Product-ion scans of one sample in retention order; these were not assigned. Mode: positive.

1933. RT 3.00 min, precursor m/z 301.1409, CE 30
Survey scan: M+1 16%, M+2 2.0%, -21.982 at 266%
(217.7020, 14)
(301.1411, 999)

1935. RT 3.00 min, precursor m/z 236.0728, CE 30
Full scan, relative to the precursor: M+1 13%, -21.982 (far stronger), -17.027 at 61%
(104.0706, 999)
(133.1044, 61)
(141.0002, 59)
(171.1203, 150)
(219.0098, 39)
(219.0477, 450)
(236.0724, 46)

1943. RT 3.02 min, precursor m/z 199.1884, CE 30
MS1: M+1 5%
(74.0965, 15)
(80.9477, 22)
(82.9448, 11)
(100.0755, 7)
(199.1886, 999)

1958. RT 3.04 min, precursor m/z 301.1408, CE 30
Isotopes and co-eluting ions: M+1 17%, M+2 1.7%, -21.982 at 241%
(301.1411, 999)

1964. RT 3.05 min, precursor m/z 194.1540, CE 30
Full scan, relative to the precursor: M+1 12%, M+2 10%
(98.0599, 14)
(104.0705, 7)
(135.0441, 47)
(194.1538, 999)

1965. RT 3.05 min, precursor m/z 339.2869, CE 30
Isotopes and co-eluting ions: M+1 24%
(80.9478, 32)
(82.9448, 18)
(90.9759, 13)
(333.1550, 14)
(339.2867, 999)

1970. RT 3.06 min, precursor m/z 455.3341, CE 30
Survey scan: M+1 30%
(80.9472, 10)
(96.8663, 8)
(135.1770, 8)
(214.8444, 8)
(219.0353, 12)
(455.3340, 999)

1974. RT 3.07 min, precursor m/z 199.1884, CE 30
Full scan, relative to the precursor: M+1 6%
(74.0963, 20)
(80.9479, 23)
(82.9448, 13)
(100.0754, 8)
(199.1887, 999)

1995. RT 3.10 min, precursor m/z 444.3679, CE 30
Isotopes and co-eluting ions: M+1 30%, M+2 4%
(71.5368, 527)
(76.6792, 470)
(83.4028, 484)
(91.1317, 561)
(219.0288, 999)
(221.7501, 583)
(402.9532, 589)

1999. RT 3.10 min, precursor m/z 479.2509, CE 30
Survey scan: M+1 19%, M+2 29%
(80.9479, 999)
(88.1121, 46)
(213.8539, 26)
(421.2918, 79)

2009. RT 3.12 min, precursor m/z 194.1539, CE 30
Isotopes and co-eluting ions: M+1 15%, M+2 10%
(98.0600, 11)
(104.0709, 14)
(135.0439, 50)
(194.1539, 999)

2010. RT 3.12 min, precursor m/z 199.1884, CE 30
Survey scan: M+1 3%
(74.0965, 22)
(100.0759, 7)
(199.1886, 999)

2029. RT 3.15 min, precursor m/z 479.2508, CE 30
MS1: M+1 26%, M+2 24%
(80.9479, 999)
(88.1120, 97)
(89.1153, 22)
(421.2920, 85)

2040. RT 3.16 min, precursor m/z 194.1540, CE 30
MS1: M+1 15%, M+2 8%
(98.0599, 12)
(104.0704, 8)
(135.0440, 47)
(194.1538, 999)

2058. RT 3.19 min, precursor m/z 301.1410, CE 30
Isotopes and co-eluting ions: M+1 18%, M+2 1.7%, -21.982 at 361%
(213.1780, 28)
(301.1414, 999)

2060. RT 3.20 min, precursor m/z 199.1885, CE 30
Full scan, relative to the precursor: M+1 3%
(74.0965, 21)
(80.9478, 26)
(82.9447, 16)
(100.0755, 7)
(199.1886, 999)

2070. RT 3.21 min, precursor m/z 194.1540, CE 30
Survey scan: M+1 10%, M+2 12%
(98.0599, 11)
(104.0704, 10)
(135.0439, 51)
(194.1538, 999)

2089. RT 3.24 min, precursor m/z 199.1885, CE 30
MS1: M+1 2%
(74.0965, 21)
(100.0755, 10)
(199.1886, 999)

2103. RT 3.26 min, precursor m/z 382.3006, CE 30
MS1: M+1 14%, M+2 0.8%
(214.2254, 58)
(382.3010, 999)

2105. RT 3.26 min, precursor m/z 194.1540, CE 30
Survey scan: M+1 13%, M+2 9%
(98.0604, 17)
(104.0705, 7)
(135.0440, 50)
(194.1538, 999)

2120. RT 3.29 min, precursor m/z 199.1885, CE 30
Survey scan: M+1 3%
(74.0965, 19)
(80.9479, 25)
(82.9448, 10)
(100.0754, 9)
(199.1887, 999)

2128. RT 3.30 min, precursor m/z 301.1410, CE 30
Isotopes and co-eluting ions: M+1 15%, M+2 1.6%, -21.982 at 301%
(220.0840, 8)
(301.1411, 999)

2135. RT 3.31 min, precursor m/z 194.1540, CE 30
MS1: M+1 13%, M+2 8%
(98.0598, 12)
(135.0440, 43)
(194.1538, 999)

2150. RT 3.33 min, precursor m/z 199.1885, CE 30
(74.0964, 16)
(80.9478, 26)
(82.9447, 10)
(100.0755, 10)
(199.1886, 999)

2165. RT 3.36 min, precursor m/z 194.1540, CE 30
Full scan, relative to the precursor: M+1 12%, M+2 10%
(98.0602, 14)
(135.0441, 51)
(194.1539, 999)

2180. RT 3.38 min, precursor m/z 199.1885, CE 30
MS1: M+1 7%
(74.0964, 18)
(80.9478, 26)
(82.9449, 12)
(100.0755, 9)
(199.1886, 999)

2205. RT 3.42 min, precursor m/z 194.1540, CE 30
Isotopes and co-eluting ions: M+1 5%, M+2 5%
(98.0600, 12)
(135.0439, 40)
(194.1539, 999)

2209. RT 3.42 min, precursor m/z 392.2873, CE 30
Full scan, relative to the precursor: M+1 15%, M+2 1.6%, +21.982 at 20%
(71.0856, 124)
(72.0890, 26)
(149.0234, 999)
(150.0267, 505)
(167.0339, 119)
(168.0371, 60)
(214.7974, 22)

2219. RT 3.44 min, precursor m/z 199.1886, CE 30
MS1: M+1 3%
(74.0962, 20)
(80.9478, 27)
(82.9449, 12)
(100.0755, 11)
(199.1886, 999)

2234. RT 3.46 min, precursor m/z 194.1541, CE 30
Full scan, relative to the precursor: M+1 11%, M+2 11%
(98.0601, 15)
(135.0441, 43)
(194.1539, 999)

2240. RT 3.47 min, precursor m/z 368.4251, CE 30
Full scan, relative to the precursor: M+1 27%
(80.9478, 10)
(92.1019, 10)
(368.4250, 999)

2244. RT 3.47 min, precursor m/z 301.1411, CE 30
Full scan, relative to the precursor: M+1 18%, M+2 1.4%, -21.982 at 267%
(220.2260, 8)
(301.1414, 999)

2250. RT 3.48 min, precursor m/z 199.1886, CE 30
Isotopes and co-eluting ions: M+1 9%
(74.0964, 22)
(80.9478, 31)
(82.9449, 12)
(100.0757, 8)
(199.1887, 999)

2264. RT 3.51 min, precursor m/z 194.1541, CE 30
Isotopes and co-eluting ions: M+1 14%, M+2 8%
(98.0601, 14)
(135.0439, 47)
(194.1539, 999)

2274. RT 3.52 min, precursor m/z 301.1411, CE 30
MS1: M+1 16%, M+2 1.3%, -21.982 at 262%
(220.0824, 6)
(301.1413, 999)

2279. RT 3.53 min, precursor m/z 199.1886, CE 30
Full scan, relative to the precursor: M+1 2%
(74.0964, 21)
(80.9479, 23)
(82.9448, 14)
(199.1886, 999)

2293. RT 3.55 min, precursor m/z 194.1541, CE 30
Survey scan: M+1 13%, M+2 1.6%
(98.0600, 17)
(135.0442, 49)
(194.1539, 999)

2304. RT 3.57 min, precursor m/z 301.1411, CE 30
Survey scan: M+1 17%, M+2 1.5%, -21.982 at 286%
(301.1412, 999)

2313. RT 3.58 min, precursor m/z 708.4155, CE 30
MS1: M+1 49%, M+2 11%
(88.1121, 999)

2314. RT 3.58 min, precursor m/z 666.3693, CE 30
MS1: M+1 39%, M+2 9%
(83.0490, 23)
(147.1170, 43)
(215.1428, 35)
(223.0519, 148)
(241.0630, 26)
(244.9979, 27)
(271.2054, 67)
(279.1143, 85)
(321.0291, 20)
(335.1778, 57)
(377.0924, 24)
(397.0607, 24)
(433.1537, 110)
(453.1228, 99)
(509.1841, 199)
(565.2483, 110)
(621.3100, 999)
(666.3686, 26)

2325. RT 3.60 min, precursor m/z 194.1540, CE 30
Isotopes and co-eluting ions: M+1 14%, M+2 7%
(98.0600, 16)
(104.0702, 9)
(135.0439, 50)
(194.1538, 999)

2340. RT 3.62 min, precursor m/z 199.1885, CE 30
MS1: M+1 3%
(74.0965, 22)
(80.9477, 27)
(82.9446, 12)
(83.0855, 7)
(100.0755, 10)
(199.1886, 999)

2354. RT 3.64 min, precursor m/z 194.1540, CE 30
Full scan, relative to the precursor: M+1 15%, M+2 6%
(98.0600, 14)
(104.0705, 13)
(135.0439, 46)
(194.1538, 999)

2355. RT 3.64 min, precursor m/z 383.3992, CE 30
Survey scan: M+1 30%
(80.9479, 999)
(91.3615, 727)
(137.2511, 730)

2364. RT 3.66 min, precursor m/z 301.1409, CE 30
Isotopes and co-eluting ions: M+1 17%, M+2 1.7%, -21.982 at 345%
(216.8072, 17)
(301.1411, 999)

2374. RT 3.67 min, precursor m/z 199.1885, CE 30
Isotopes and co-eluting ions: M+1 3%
(74.0965, 20)
(80.9480, 23)
(82.9448, 10)
(83.0857, 7)
(100.0758, 7)
(199.1887, 999)

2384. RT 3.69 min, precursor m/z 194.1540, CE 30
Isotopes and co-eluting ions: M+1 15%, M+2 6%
(84.0446, 7)
(98.0599, 16)
(135.0441, 44)
(194.1539, 999)

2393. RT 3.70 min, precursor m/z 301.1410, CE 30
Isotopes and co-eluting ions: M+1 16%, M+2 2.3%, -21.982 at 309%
(216.8029, 7)
(301.1411, 999)

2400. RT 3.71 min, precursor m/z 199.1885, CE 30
(74.0963, 20)
(80.9479, 25)
(82.9449, 9)
(100.0756, 10)
(199.1886, 999)

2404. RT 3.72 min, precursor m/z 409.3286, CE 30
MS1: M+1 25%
(80.9478, 24)
(143.9656, 17)
(213.1029, 121)
(256.8528, 17)
(409.3284, 999)

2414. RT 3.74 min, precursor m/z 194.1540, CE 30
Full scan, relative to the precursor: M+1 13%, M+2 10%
(98.0600, 12)
(135.0441, 47)
(194.1538, 999)

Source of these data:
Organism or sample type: Homo sapiens
Mass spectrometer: Thermo Q Exactive HF hybrid Orbitrap
Run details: time: 12 days; mass range: lowmz; material: iPSC-derived cardiomyocytes; method: reversed phase C18, positive mode; treatment: fatty acid supplementation; genotype: HADHA mutant
Dataset: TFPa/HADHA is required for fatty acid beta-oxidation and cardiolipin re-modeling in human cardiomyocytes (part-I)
